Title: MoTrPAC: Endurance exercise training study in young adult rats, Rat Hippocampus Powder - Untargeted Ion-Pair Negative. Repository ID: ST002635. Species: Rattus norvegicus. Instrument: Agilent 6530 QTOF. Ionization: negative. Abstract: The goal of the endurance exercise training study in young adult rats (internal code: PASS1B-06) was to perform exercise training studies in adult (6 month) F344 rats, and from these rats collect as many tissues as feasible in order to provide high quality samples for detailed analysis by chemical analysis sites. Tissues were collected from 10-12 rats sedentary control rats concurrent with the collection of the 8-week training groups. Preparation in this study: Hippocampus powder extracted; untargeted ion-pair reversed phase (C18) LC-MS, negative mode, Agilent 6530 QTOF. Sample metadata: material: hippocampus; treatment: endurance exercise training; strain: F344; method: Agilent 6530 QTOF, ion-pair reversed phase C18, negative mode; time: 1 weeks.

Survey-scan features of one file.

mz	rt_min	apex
530.920	0.15	1.1e3
608.918	0.17	1.1e3
700.928	0.17	9.8e2
638.968	0.22	1.5e3
548.887	0.25	9.4e2
61.989	0.27	1.3e3
59.015	0.30	2.3e3
310.203	0.30	1.9e3
214.181	0.30	1.1e3
311.206	0.30	1.0e3
654.939	0.32	9.5e2
680.956	0.35	8.5e2
143.991	0.37	8.8e2
734.907	0.40	1.0e3
534.919	0.42	1.3e3
656.952	0.42	9.8e2
732.915	0.42	9.8e2
456.991	0.42	8.6e2
610.905	0.44	9.9e2
596.951	0.45	1.0e3
640.943	0.50	1.0e3
939.999	0.52	1.6e3
574.959	0.52	1.2e3
1037.930	0.54	3.8e3
1062.018	0.54	3.8e3
1155.979	0.54	2.5e3
1079.939	0.54	1.6e3
574.949	0.54	1.3e3
805.983	0.54	1.2e3
1051.942	0.54	1.0e3
612.913	0.54	8.7e2
694.923	0.55	9.4e2
1122.957	0.55	9.2e2
614.923	0.57	1.1e3
340.993	0.57	8.6e2
558.958	0.62	1.1e3
604.975	0.62	8.5e2
450.918	0.64	9.4e2
700.923	0.64	9.2e2
658.940	0.65	9.3e2
476.963	0.67	1.3e3
236.972	0.67	9.8e2
774.920	0.67	8.9e2
638.962	0.72	9.1e2
550.889	0.73	1.2e3
698.939	0.75	9.7e2
656.954	0.77	1.4e3
732.927	0.80	8.5e2
522.971	0.87	1.1e3
116.929	0.88	2.1e3
610.902	0.88	1.2e3
540.968	0.88	9.5e2
158.940	0.90	1.1e3
558.959	0.90	8.6e2
734.909	0.93	9.0e2
700.923	0.95	1.0e3
622.972	0.95	1.0e3
718.965	1.00	3.3e3
299.005	1.00	2.1e3
574.953	1.03	1.8e3
656.962	1.03	1.5e3
481.012	1.05	3.8e3
676.980	1.05	3.3e3
954.954	1.05	3.3e3
872.946	1.05	3.1e3
774.963	1.05	3.0e3
592.972	1.05	2.4e3
480.010	1.08	3.4e3
1094.908	1.08	2.2e3
1148.932	1.10	3.5e3
1139.399	1.10	3.5e3
950.913	1.10	3.3e3
1171.424	1.10	3.1e3
1066.922	1.10	2.7e3
1148.446	1.10	2.5e3
1052.935	1.10	2.5e3
1011.904	1.10	2.4e3
486.037	1.10	2.4e3
701.054	1.10	2.2e3
942.865	1.12	4.0e3
1064.937	1.12	3.8e3
1115.938	1.12	3.8e3
1025.939	1.12	3.7e3
1146.943	1.12	3.7e3
1180.404	1.12	3.7e3
1123.425	1.12	3.6e3
1097.894	1.12	3.6e3
1137.904	1.12	3.6e3
1156.442	1.12	3.5e3
983.935	1.12	3.5e3
1090.409	1.12	3.5e3
1082.423	1.12	3.5e3
982.936	1.12	3.2e3
1038.848	1.12	3.1e3
1033.432	1.12	3.1e3
999.916	1.12	3.0e3
1096.902	1.12	3.0e3
1155.438	1.12	2.9e3
1097.953	1.12	2.8e3
469.058	1.12	2.8e3
846.878	1.12	2.7e3
1197.945	1.12	2.7e3
1044.979	1.12	2.6e3
650.915	1.12	2.5e3
1015.953	1.12	2.5e3
881.041	1.12	2.4e3
1065.444	1.12	2.2e3
1073.435	1.12	2.1e3
1175.918	1.12	2.1e3
766.008	1.12	2.0e3
927.952	1.12	1.8e3
1074.434	1.13	3.9e3
1016.951	1.13	3.7e3
1122.428	1.13	2.8e3
731.056	1.13	2.8e3
934.939	1.13	2.7e3
1066.446	1.13	2.6e3
928.026	1.13	2.3e3
799.037	1.13	2.1e3
361.139	1.22	2.9e3
316.118	1.22	2.4e3
242.080	1.22	2.0e3
271.004	1.23	3.3e3
286.977	1.23	2.8e3
653.121	1.23	2.6e3
528.109	1.23	2.5e3
1009.178	1.25	3.7e3
410.129	1.25	3.7e3
459.141	1.25	2.2e3
903.148	1.25	1.9e3
521.034	1.27	1.6e3
596.164	1.27	1.5e3
394.107	1.27	8.5e2
727.231	1.28	2.3e3
364.093	1.28	1.7e3
464.077	1.28	1.4e3
993.309	1.28	1.0e3
513.162	1.30	3.9e3
470.132	1.30	1.8e3
533.144	1.30	9.6e2
601.202	1.32	3.3e3
466.124	1.32	2.0e3
1167.010	1.32	1.7e3
738.327	1.32	9.6e2
1073.395	1.33	3.5e3
1079.449	1.33	2.6e3
669.341	1.33	2.0e3
407.201	1.33	2.0e3
276.132	1.33	1.7e3
538.270	1.33	1.5e3
1193.616	1.33	1.5e3
1057.421	1.33	1.5e3
676.320	1.33	1.3e3
1045.011	1.35	3.8e3
857.455	1.35	3.6e3
452.137	1.35	2.6e3
277.059	1.35	2.4e3
796.284	1.35	1.9e3
670.265	1.35	1.6e3
539.199	1.35	1.5e3
590.266	1.35	1.4e3
795.280	1.35	1.2e3
1063.473	1.35	1.1e3
545.252	1.35	1.1e3
976.417	1.35	9.9e2
283.114	1.37	2.6e3
692.291	1.37	1.3e3
664.209	1.37	1.2e3
408.132	1.37	1.1e3
665.217	1.37	1.0e3
265.027	1.40	2.8e3
307.074	1.40	2.7e3
448.092	1.40	2.0e3
242.080	1.40	1.7e3
397.114	1.40	1.1e3
293.064	1.40	1.1e3
1008.273	1.42	2.6e3
1050.319	1.42	2.4e3
543.170	1.42	1.8e3
889.235	1.42	1.7e3
931.281	1.42	1.2e3
879.283	1.42	1.1e3
919.250	1.43	3.9e3
899.187	1.43	3.3e3
422.050	1.43	3.1e3
1060.270	1.43	3.0e3
835.159	1.43	2.7e3
694.139	1.43	2.5e3
617.149	1.43	2.5e3
998.157	1.43	1.9e3
915.155	1.43	1.9e3
553.120	1.43	1.8e3
857.139	1.43	1.7e3
1030.252	1.43	1.6e3
1056.175	1.43	1.5e3
976.174	1.43	1.4e3
1102.318	1.43	1.1e3
800.214	1.43	1.1e3
425.145	1.43	1.0e3
1018.223	1.45	3.9e3
